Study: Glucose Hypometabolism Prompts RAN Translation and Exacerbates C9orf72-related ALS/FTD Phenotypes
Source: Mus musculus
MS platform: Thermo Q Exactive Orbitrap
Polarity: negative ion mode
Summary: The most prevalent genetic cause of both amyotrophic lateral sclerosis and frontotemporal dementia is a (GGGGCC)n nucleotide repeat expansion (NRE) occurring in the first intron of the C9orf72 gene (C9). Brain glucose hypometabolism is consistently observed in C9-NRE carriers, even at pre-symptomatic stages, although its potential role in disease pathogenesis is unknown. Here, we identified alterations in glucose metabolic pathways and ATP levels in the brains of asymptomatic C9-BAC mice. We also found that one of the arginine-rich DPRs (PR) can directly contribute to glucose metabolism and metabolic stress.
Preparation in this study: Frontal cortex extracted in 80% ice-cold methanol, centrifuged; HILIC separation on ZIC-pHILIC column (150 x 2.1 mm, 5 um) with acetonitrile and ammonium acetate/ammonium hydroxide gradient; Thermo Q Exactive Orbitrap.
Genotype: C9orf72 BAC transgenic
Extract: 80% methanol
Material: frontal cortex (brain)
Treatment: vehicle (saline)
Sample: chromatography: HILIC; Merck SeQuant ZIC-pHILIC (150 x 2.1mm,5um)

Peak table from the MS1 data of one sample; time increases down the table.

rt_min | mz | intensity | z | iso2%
9.32 | 130.957 | 2.6e4 | - | -
9.32 | 236.992 | 2.5e4 | - | -
9.32 | 119.001 | 2.1e4 | - | -
9.32 | 169.050 | 2.1e4 | - | -
9.32 | 215.056 | 2.1e4 | - | -
9.34 | 173.957 | 1.8e5 | 1 | -
9.34 | 161.009 | 1.4e5 | - | -
9.34 | 234.999 | 7.3e4 | - | -
9.34 | 300.870 | 6.9e4 | - | -
9.34 | 401.057 | 5.8e4 | - | -
9.34 | 440.946 | 5.5e4 | - | -
9.34 | 292.946 | 4.9e4 | - | -
9.34 | 195.905 | 4.0e4 | - | -
9.34 | 292.891 | 2.5e4 | - | -
9.34 | 429.088 | 2.4e4 | - | -
9.36 | 305.081 | 2.7e5 | 1 | -
9.36 | 170.997 | 2.6e5 | - | -
9.36 | 318.932 | 2.4e5 | 1 | -
9.36 | 383.046 | 1.3e5 | 1 | -
9.36 | 404.938 | 1.2e5 | - | -
9.36 | 390.981 | 6.9e4 | - | -
9.36 | 253.093 | 5.8e4 | - | -
9.36 | 327.960 | 5.1e4 | - | -
9.36 | 139.007 | 4.1e4 | - | -
9.36 | 369.993 | 3.5e4 | - | -
9.36 | 317.002 | 3.3e4 | - | -
9.36 | 302.000 | 3.1e4 | - | -
9.36 | 284.267 | 2.5e4 | - | -
9.36 | 316.739 | 2.4e4 | - | -
9.38 | 393.080 | 3.0e5 | 1 | -
9.38 | 235.953 | 3.0e5 | - | -
9.38 | 275.054 | 1.7e5 | 1 | 36
9.38 | 300.921 | 7.5e4 | - | -
9.38 | 372.970 | 5.6e4 | - | -
9.38 | 125.900 | 4.7e4 | - | -
9.38 | 344.038 | 4.4e4 | - | -
9.38 | 431.104 | 3.6e4 | - | -
9.38 | 279.098 | 3.5e4 | - | -
9.38 | 224.803 | 3.5e4 | - | -
9.38 | 338.004 | 3.1e4 | - | -
9.38 | 236.953 | 3.1e4 | - | -
9.38 | 400.098 | 2.8e4 | - | -
9.38 | 87.045 | 2.4e4 | - | -
9.38 | 119.069 | 2.2e4 | - | -
9.38 | 226.801 | 2.2e4 | - | -
9.40 | 215.033 | 2.6e5 | - | -
9.40 | 327.012 | 2.0e5 | 1 | -
9.40 | 333.059 | 1.5e5 | - | -
9.40 | 164.038 | 1.3e5 | - | -
9.40 | 217.083 | 1.3e5 | - | -
9.40 | 398.119 | 1.2e5 | - | -
9.40 | 255.018 | 1.1e5 | - | -
9.40 | 228.087 | 1.1e5 | - | -
9.40 | 253.031 | 8.3e4 | - | -
9.40 | 421.028 | 8.3e4 | - | -
9.40 | 253.009 | 8.3e4 | - | -
9.40 | 130.014 | 8.0e4 | - | -
9.40 | 784.149 | 6.8e4 | - | -
9.40 | 410.098 | 6.6e4 | - | -
9.40 | 256.019 | 4.0e4 | - | -
9.40 | 237.008 | 3.6e4 | - | -
9.40 | 338.099 | 3.1e4 | - | -
9.40 | 313.004 | 2.9e4 | - | -
9.40 | 278.088 | 2.3e4 | - | -
9.40 | 250.057 | 2.2e4 | - | -
9.42 | 175.072 | 2.0e5 | - | -
9.42 | 113.024 | 2.0e5 | - | -
9.42 | 242.052 | 2.0e5 | - | -
9.42 | 302.073 | 1.5e5 | - | -
9.42 | 221.066 | 1.1e5 | - | -
9.42 | 145.062 | 1.0e5 | - | -
9.42 | 241.094 | 9.4e4 | - | -
9.42 | 217.029 | 9.3e4 | - | -
9.42 | 232.093 | 8.8e4 | - | -
9.42 | 469.167 | 6.4e4 | - | -
9.42 | 320.062 | 6.3e4 | - | -
9.42 | 308.099 | 3.5e4 | - | -
9.42 | 270.046 | 3.4e4 | - | -
9.42 | 344.102 | 3.1e4 | - | -
9.42 | 274.177 | 2.4e4 | - | -
9.42 | 203.056 | 2.1e4 | - | -
9.42 | 282.121 | 2.0e4 | - | -
9.44 | 338.055 | 3.0e4 | - | -
9.44 | 134.865 | 2.1e4 | - | -
9.46 | 171.006 | 1.9e5 | - | -
9.46 | 318.095 | 1.6e5 | - | -
9.46 | 125.900 | 7.8e4 | - | -
9.46 | 250.145 | 4.8e4 | - | -
9.46 | 88.035 | 3.5e4 | - | -
9.46 | 785.152 | 3.0e4 | - | -
9.46 | 797.318 | 2.8e4 | - | -
9.46 | 215.039 | 2.8e4 | - | -
9.46 | 479.199 | 2.0e4 | - | -
9.46 | 349.161 | 2.0e4 | - | -
9.48 | 302.101 | 2.6e5 | 1 | -
9.48 | 573.219 | 1.4e5 | - | -
9.48 | 152.044 | 1.3e5 | - | -
9.48 | 169.098 | 1.2e5 | - | -
9.48 | 324.057 | 9.7e4 | - | -
9.48 | 431.141 | 6.9e4 | - | -
9.48 | 177.034 | 6.4e4 | - | -
9.48 | 419.178 | 6.0e4 | - | -
9.48 | 427.126 | 5.7e4 | - | -
9.48 | 306.046 | 5.5e4 | - | -
9.48 | 671.285 | 4.5e4 | - | -
9.48 | 203.103 | 4.3e4 | - | -
9.48 | 302.052 | 3.2e4 | - | -
9.48 | 79.031 | 3.1e4 | - | -
9.48 | 361.125 | 3.0e4 | - | -
9.48 | 353.072 | 2.8e4 | - | -
9.48 | 322.078 | 2.8e4 | - | -
9.48 | 312.093 | 2.7e4 | - | -
9.48 | 214.044 | 2.7e4 | - | -
9.48 | 319.090 | 2.3e4 | - | -
9.48 | 144.038 | 2.0e4 | - | -
9.48 | 201.124 | 2.0e4 | - | -
9.50 | 292.072 | 2.2e5 | 1 | 40
9.50 | 644.267 | 1.2e5 | 1 | -
9.50 | 775.336 | 8.9e4 | - | -
9.50 | 346.127 | 8.4e4 | - | -
9.50 | 413.131 | 6.6e4 | - | -
9.50 | 338.120 | 4.0e4 | - | -
9.50 | 89.047 | 3.1e4 | - | -
9.50 | 286.069 | 3.0e4 | - | -
9.50 | 201.077 | 2.9e4 | - | -
9.50 | 227.092 | 2.3e4 | - | -
9.52 | 130.056 | 2.1e5 | - | -
9.52 | 370.146 | 1.6e5 | 1 | -
9.52 | 304.027 | 1.5e5 | - | -
9.52 | 122.025 | 1.4e5 | - | -
9.52 | 342.054 | 1.3e5 | - | -
9.52 | 130.055 | 7.8e4 | - | -
9.52 | 540.216 | 7.3e4 | - | -
9.52 | 911.441 | 6.0e4 | - | -
9.52 | 802.354 | 3.1e4 | - | -
9.52 | 172.061 | 2.3e4 | - | -
9.54 | 649.303 | 3.2e5 | 1 | -
9.56 | 130.023 | 3.0e5 | - | -
9.56 | 518.234 | 1.8e5 | 1 | -
9.56 | 130.071 | 6.5e4 | - | -
9.56 | 165.067 | 4.8e4 | - | -
9.56 | 273.109 | 3.3e4 | - | -
9.56 | 88.988 | 2.6e4 | - | -
9.56 | 115.051 | 2.1e4 | - | -
9.56 | 343.122 | 2.0e4 | - | -
9.58 | 168.036 | 9.6e4 | - | -
9.58 | 780.372 | 8.5e4 | 1 | -
9.58 | 322.089 | 7.6e4 | - | -
9.58 | 321.105 | 6.2e4 | - | -
9.58 | 129.859 | 5.0e4 | - | -
9.58 | 119.039 | 3.6e4 | - | -
9.58 | 175.061 | 2.5e4 | - | -
9.58 | 185.056 | 2.5e4 | - | -
9.60 | 166.039 | 2.9e5 | - | -
9.60 | 149.045 | 2.2e5 | - | -
9.60 | 89.037 | 1.4e5 | - | -
9.60 | 293.997 | 9.6e4 | - | -
9.60 | 288.051 | 7.6e4 | - | -
9.60 | 228.039 | 6.8e4 | - | -
9.60 | 118.918 | 5.2e4 | - | -
9.60 | 185.082 | 4.3e4 | - | -
9.60 | 299.105 | 3.7e4 | - | -
9.60 | 149.024 | 3.1e4 | - | -
9.60 | 272.073 | 2.9e4 | - | -
9.60 | 99.045 | 2.8e4 | - | -
9.60 | 134.024 | 2.7e4 | - | -
9.60 | 268.105 | 2.7e4 | - | -
9.60 | 170.082 | 2.7e4 | - | -
9.60 | 185.045 | 2.5e4 | - | -
9.62 | 785.408 | 3.2e5 | 1 | 11
9.62 | 282.033 | 1.1e5 | - | -
9.62 | 262.128 | 1.0e5 | - | -
9.62 | 545.252 | 6.6e4 | - | -
9.62 | 152.035 | 4.5e4 | - | -
9.62 | 359.099 | 3.4e4 | - | -
9.62 | 115.015 | 3.0e4 | - | -
9.62 | 165.030 | 2.9e4 | - | -
9.62 | 124.051 | 2.2e4 | - | -
9.64 | 88.062 | 1.7e5 | - | -
9.64 | 187.097 | 1.6e5 | - | -
9.64 | 226.050 | 1.2e5 | - | -
9.64 | 297.108 | 1.2e5 | - | -
9.64 | 916.478 | 1.0e5 | 1 | -
9.64 | 97.028 | 8.2e4 | - | -
9.64 | 125.900 | 6.4e4 | - | -
9.64 | 220.093 | 6.4e4 | - | -
9.64 | 123.009 | 6.3e4 | - | -
9.64 | 188.020 | 4.9e4 | - | -
9.64 | 228.064 | 4.5e4 | - | -
9.64 | 166.051 | 4.0e4 | - | -
9.64 | 88.031 | 3.7e4 | - | -
9.64 | 155.035 | 3.4e4 | - | -
9.64 | 690.316 | 3.0e4 | - | -
9.64 | 312.020 | 2.1e4 | - | -
9.66 | 211.039 | 1.3e5 | - | -
9.66 | 284.117 | 1.0e5 | - | -
9.66 | 89.046 | 9.3e4 | - | -
9.66 | 299.087 | 8.3e4 | - | -
9.66 | 159.066 | 7.7e4 | - | -
9.66 | 190.072 | 6.6e4 | - | -
9.66 | 341.150 | 6.2e4 | - | -
9.66 | 297.046 | 4.8e4 | - | -
9.66 | 279.035 | 4.4e4 | - | -
9.66 | 202.083 | 4.3e4 | - | -
9.66 | 304.981 | 4.1e4 | - | -
9.66 | 208.993 | 3.6e4 | - | -
9.66 | 119.069 | 2.3e4 | - | -
9.68 | 211.083 | 2.0e5 | - | -
9.68 | 361.007 | 1.7e5 | 1 | -
9.68 | 248.071 | 7.5e4 | - | -
9.68 | 250.072 | 4.1e4 | - | -
9.68 | 273.120 | 3.7e4 | - | -
9.68 | 427.146 | 2.8e4 | - | -
9.68 | 130.042 | 2.6e4 | - | -
9.68 | 122.072 | 2.5e4 | - | -
9.68 | 139.040 | 2.5e4 | - | -
9.68 | 445.157 | 2.3e4 | - | -
9.70 | 110.036 | 1.8e5 | - | -
9.70 | 96.020 | 4.5e4 | - | -
9.70 | 125.900 | 4.2e4 | - | -
9.70 | 108.045 | 3.4e4 | - | -
9.70 | 99.020 | 3.2e4 | - | -
9.70 | 150.056 | 3.1e4 | - | -
9.70 | 166.062 | 2.7e4 | - | -
9.70 | 284.110 | 2.4e4 | - | -
9.70 | 284.267 | 2.2e4 | - | -
9.70 | 157.025 | 2.1e4 | - | -
9.72 | 367.105 | 7.9e4 | - | -
9.72 | 215.114 | 6.9e4 | - | -
9.72 | 113.048 | 6.9e4 | - | -
9.72 | 359.150 | 5.2e4 | - | -
9.72 | 220.082 | 3.3e4 | - | -
9.72 | 99.045 | 2.8e4 | - | -
9.72 | 97.004 | 2.6e4 | - | -
9.74 | 125.047 | 8.4e4 | - | -
9.74 | 237.124 | 7.8e4 | - | -
9.74 | 169.007 | 5.1e4 | - | -
9.74 | 360.010 | 4.7e4 | - | -
9.74 | 238.050 | 4.6e4 | - | -
9.74 | 276.018 | 3.4e4 | - | -
9.74 | 335.073 | 3.0e4 | - | -
9.74 | 326.109 | 3.0e4 | - | -
9.74 | 379.068 | 2.9e4 | - | -
9.74 | 366.108 | 2.6e4 | - | -
9.74 | 179.045 | 2.6e4 | - | -
9.74 | 285.083 | 2.4e4 | - | -
9.74 | 112.083 | 2.4e4 | - | -
9.76 | 161.056 | 3.2e5 | - | -
9.76 | 113.055 | 2.6e5 | - | -
9.76 | 228.081 | 2.4e5 | 1 | -
9.76 | 214.039 | 1.6e5 | - | -
9.76 | 118.046 | 1.2e5 | - | -
9.76 | 118.086 | 7.4e4 | - | -
9.76 | 676.321 | 7.1e4 | - | -
9.76 | 88.062 | 6.4e4 | - | -
9.76 | 208.039 | 5.7e4 | - | -
9.76 | 306.100 | 5.5e4 | - | -
9.76 | 162.041 | 3.7e4 | - | -
9.76 | 112.048 | 3.5e4 | - | -
9.76 | 98.007 | 3.0e4 | - | -
9.76 | 807.390 | 2.8e4 | - | -
9.76 | 198.954 | 2.3e4 | - | -
9.78 | 125.018 | 3.3e5 | - | -
9.78 | 189.040 | 3.2e5 | - | -
9.78 | 108.020 | 2.6e5 | - | -
9.78 | 436.164 | 1.1e5 | - | -
9.78 | 302.055 | 5.8e4 | - | -
9.78 | 249.120 | 4.9e4 | - | -
9.78 | 353.083 | 2.5e4 | - | -
9.78 | 250.056 | 2.4e4 | - | -
9.78 | 698.303 | 2.3e4 | - | -
9.78 | 381.132 | 2.2e4 | - | -
9.78 | 203.056 | 2.0e4 | - | -
9.80 | 290.088 | 2.1e5 | - | -
9.80 | 72.009 | 1.8e5 | - | -
9.80 | 334.125 | 1.7e5 | - | -
9.80 | 141.980 | 1.2e5 | - | -
9.80 | 328.078 | 1.2e5 | 1 | -
9.80 | 212.023 | 1.1e5 | - | -
9.80 | 245.114 | 9.0e4 | - | -
9.80 | 88.044 | 9.0e4 | - | -
9.80 | 119.048 | 8.2e4 | - | -
9.80 | 166.018 | 8.2e4 | - | -
9.80 | 358.135 | 7.2e4 | - | -
9.80 | 378.104 | 6.5e4 | - | -
9.80 | 300.002 | 5.6e4 | - | -
9.80 | 318.012 | 4.9e4 | - | -
9.80 | 305.062 | 4.5e4 | - | -
9.80 | 327.104 | 4.1e4 | - | -
9.80 | 230.067 | 3.8e4 | - | -
9.80 | 223.039 | 3.1e4 | - | -
9.80 | 182.046 | 3.1e4 | - | -
9.80 | 201.077 | 3.0e4 | - | -
9.80 | 589.216 | 2.8e4 | - | -
9.80 | 100.012 | 2.7e4 | - | -
9.82 | 215.033 | 3.3e5 | 1 | 31
9.82 | 112.988 | 2.5e5 | - | -
9.82 | 242.051 | 1.9e5 | - | -
9.82 | 283.068 | 1.6e5 | - | -
9.82 | 122.025 | 1.3e5 | - | -
9.82 | 122.976 | 9.9e4 | - | -
9.82 | 346.089 | 7.9e4 | - | -
9.82 | 132.868 | 6.1e4 | - | -
9.82 | 232.093 | 5.6e4 | - | -
9.82 | 323.072 | 5.5e4 | - | -
9.82 | 277.104 | 5.1e4 | - | -
9.82 | 170.043 | 4.6e4 | - | -
9.82 | 184.028 | 3.7e4 | - | -
9.82 | 176.056 | 3.3e4 | - | -
9.82 | 262.056 | 2.9e4 | - | -
9.82 | 238.108 | 2.9e4 | - | -
9.82 | 259.104 | 2.6e4 | - | -
9.82 | 171.041 | 2.2e4 | - | -
9.82 | 175.061 | 2.1e4 | - | -
9.82 | 172.098 | 1.9e4 | - | -
9.84 | 161.045 | 1.5e5 | - | -
9.84 | 293.015 | 1.4e5 | 1 | -
9.84 | 71.014 | 1.3e5 | - | -
9.84 | 311.109 | 7.2e4 | - | -
9.84 | 188.067 | 5.4e4 | - | -
9.84 | 155.059 | 5.0e4 | - | -
9.84 | 83.014 | 4.9e4 | - | -
9.84 | 135.022 | 4.9e4 | - | -
9.84 | 259.091 | 3.8e4 | - | -
9.84 | 365.116 | 3.4e4 | - | -
9.84 | 280.067 | 3.3e4 | - | -
9.84 | 139.999 | 2.8e4 | - | -
9.84 | 284.267 | 2.4e4 | - | -
9.84 | 169.062 | 2.4e4 | - | -
9.84 | 87.045 | 2.3e4 | - | -
9.84 | 135.050 | 1.9e4 | - | -
9.86 | 328.027 | 2.0e5 | 1 | 20
9.86 | 271.102 | 1.8e5 | - | -
9.86 | 294.013 | 1.2e5 | - | -
9.86 | 137.986 | 1.1e5 | - | -
9.86 | 307.113 | 9.0e4 | - | -
9.86 | 135.023 | 8.1e4 | - | -
9.86 | 369.993 | 6.9e4 | - | -
9.86 | 121.039 | 5.1e4 | - | -
9.86 | 262.005 | 4.4e4 | - | -
9.86 | 122.033 | 2.4e4 | - | -
9.86 | 172.025 | 2.3e4 | - | -
9.88 | 235.953 | 3.3e5 | - | -
9.88 | 100.004 | 9.9e4 | - | -
9.88 | 305.011 | 7.9e4 | - | -
9.88 | 193.023 | 4.2e4 | - | -
9.88 | 159.041 | 3.9e4 | - | -
9.88 | 213.026 | 2.8e4 | - | -
9.88 | 302.000 | 2.4e4 | - | -
9.88 | 309.131 | 2.4e4 | - | -
9.88 | 237.950 | 2.4e4 | - | -
9.88 | 218.030 | 2.2e4 | - | -
9.90 | 315.093 | 1.8e5 | - | -
9.90 | 122.024 | 1.6e5 | - | -
9.90 | 313.931 | 8.5e4 | - | -
9.90 | 187.108 | 6.9e4 | - | -
9.90 | 238.007 | 5.7e4 | - | -
9.90 | 200.053 | 5.1e4 | - | -
9.90 | 223.082 | 4.0e4 | - | -
9.90 | 335.042 | 3.5e4 | - | -
9.90 | 189.077 | 3.3e4 | - | -
9.90 | 194.996 | 2.9e4 | - | -
9.90 | 128.040 | 2.7e4 | - | -
9.90 | 138.031 | 2.2e4 | - | -
9.92 | 309.046 | 2.6e5 | 1 | -
9.92 | 239.003 | 2.3e5 | - | -
9.92 | 316.980 | 1.7e5 | 1 | -
9.92 | 333.995 | 7.6e4 | - | -
9.92 | 140.986 | 7.1e4 | - | -
9.92 | 279.052 | 5.6e4 | - | -
9.92 | 315.984 | 5.5e4 | - | -
9.92 | 166.054 | 4.2e4 | - | -
9.92 | 118.023 | 4.1e4 | - | -
9.92 | 119.030 | 3.4e4 | - | -
9.92 | 112.012 | 3.1e4 | - | -
9.92 | 132.982 | 1.9e4 | - | -
9.94 | 334.991 | 2.9e5 | 1 | -
9.94 | 386.972 | 2.6e5 | 1 | 12
9.94 | 309.994 | 1.1e5 | 1 | -
9.94 | 326.072 | 9.2e4 | - | -
9.94 | 144.077 | 5.0e4 | - | -
9.94 | 394.958 | 4.0e4 | - | -
9.94 | 295.102 | 2.8e4 | - | -
9.94 | 258.920 | 2.3e4 | - | -
9.94 | 159.102 | 2.1e4 | - | -
9.94 | 213.068 | 1.9e4 | - | -
9.96 | 122.024 | 1.4e5 | - | -
9.96 | 310.991 | 7.9e4 | - | -
9.96 | 135.072 | 7.7e4 | - | -
9.96 | 233.978 | 3.9e4 | - | -
9.96 | 140.046 | 3.5e4 | - | -
9.96 | 202.083 | 3.4e4 | - | -
9.96 | 127.998 | 1.9e4 | - | -
9.96 | 406.004 | 1.9e4 | - | -
9.98 | 99.006 | 2.2e5 | - | -
9.98 | 154.018 | 1.1e5 | - | -
9.98 | 191.067 | 9.5e4 | - | -
9.98 | 215.993 | 4.9e4 | - | -
9.98 | 160.061 | 4.8e4 | - | -
9.98 | 223.020 | 4.3e4 | - | -
